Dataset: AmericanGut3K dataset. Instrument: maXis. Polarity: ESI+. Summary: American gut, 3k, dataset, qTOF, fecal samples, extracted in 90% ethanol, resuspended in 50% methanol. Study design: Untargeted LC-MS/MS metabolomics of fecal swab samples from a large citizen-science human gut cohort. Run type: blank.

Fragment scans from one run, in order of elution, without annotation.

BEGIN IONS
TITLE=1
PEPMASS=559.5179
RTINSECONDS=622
87.044 4
105.069 3
117.090 4
157.126 2
162.912 2
203.124 2
223.098 2
266.063 3
283.151 2
285.134 2
355.977 2
399.244 2
435.661 3
457.286 2
464.781 2
470.238 3
555.552 2
556.859 3
557.413 2
557.655 2
557.866 3
559.521 100
END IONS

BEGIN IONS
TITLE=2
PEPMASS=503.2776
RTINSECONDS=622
162.996 6
169.044 4
174.141 5
202.882 5
216.965 5
231.095 4
244.919 4
253.099 4
333.074 5
336.981 6
357.355 4
399.240 9
411.281 6
432.844 4
437.195 8
455.185 4
457.279 6
500.284 5
501.264 5
501.318 8
501.364 5
503.284 100
END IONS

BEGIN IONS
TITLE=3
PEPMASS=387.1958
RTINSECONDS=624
80.948 6
82.944 4
101.072 5
111.080 6
168.070 4
233.190 10
237.150 4
250.119 8
304.983 9
325.121 5
327.186 4
341.194 12
347.027 4
385.259 36
387.201 100
END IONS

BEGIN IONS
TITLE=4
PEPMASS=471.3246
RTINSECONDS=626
90.066 4
118.970 5
132.987 6
134.916 5
137.006 5
179.065 4
222.992 7
226.950 4
293.143 4
304.978 4
305.138 4
386.973 5
388.283 4
424.822 4
425.213 6
428.270 6
453.291 4
468.253 7
468.537 12
469.226 4
469.323 11
471.328 100
END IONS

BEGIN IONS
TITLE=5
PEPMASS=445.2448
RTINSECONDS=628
80.948 23
82.934 25
173.114 25
178.174 35
201.051 17
243.121 23
254.976 23
300.981 30
378.174 32
383.994 37
399.243 37
400.251 22
426.971 22
443.304 100
443.335 95
END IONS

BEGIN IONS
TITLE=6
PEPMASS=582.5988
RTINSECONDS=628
81.029 8
87.041 10
135.007 8
140.067 8
226.947 9
281.296 18
282.281 100
283.292 28
299.306 28
300.308 12
327.175 8
393.242 12
416.965 9
450.981 8
535.555 8
537.536 90
537.794 8
538.537 45
539.549 14
542.450 8
559.865 9
579.351 10
END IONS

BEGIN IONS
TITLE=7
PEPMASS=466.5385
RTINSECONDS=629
115.075 3
159.005 3
166.092 5
203.061 5
239.147 4
289.116 3
355.155 3
369.234 3
397.251 3
401.003 4
407.236 3
408.990 3
409.226 2
422.360 2
463.257 3
464.283 4
464.469 2
465.029 5
466.538 100
END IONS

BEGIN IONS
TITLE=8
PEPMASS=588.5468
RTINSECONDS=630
115.075 16
172.960 12
190.902 21
194.987 23
221.152 16
252.961 14
270.263 20
286.979 16
310.307 29
324.904 12
340.208 15
395.237 17
450.987 17
504.970 12
528.229 18
529.457 16
533.018 16
568.979 16
585.290 19
585.577 14
586.190 23
588.551 100
END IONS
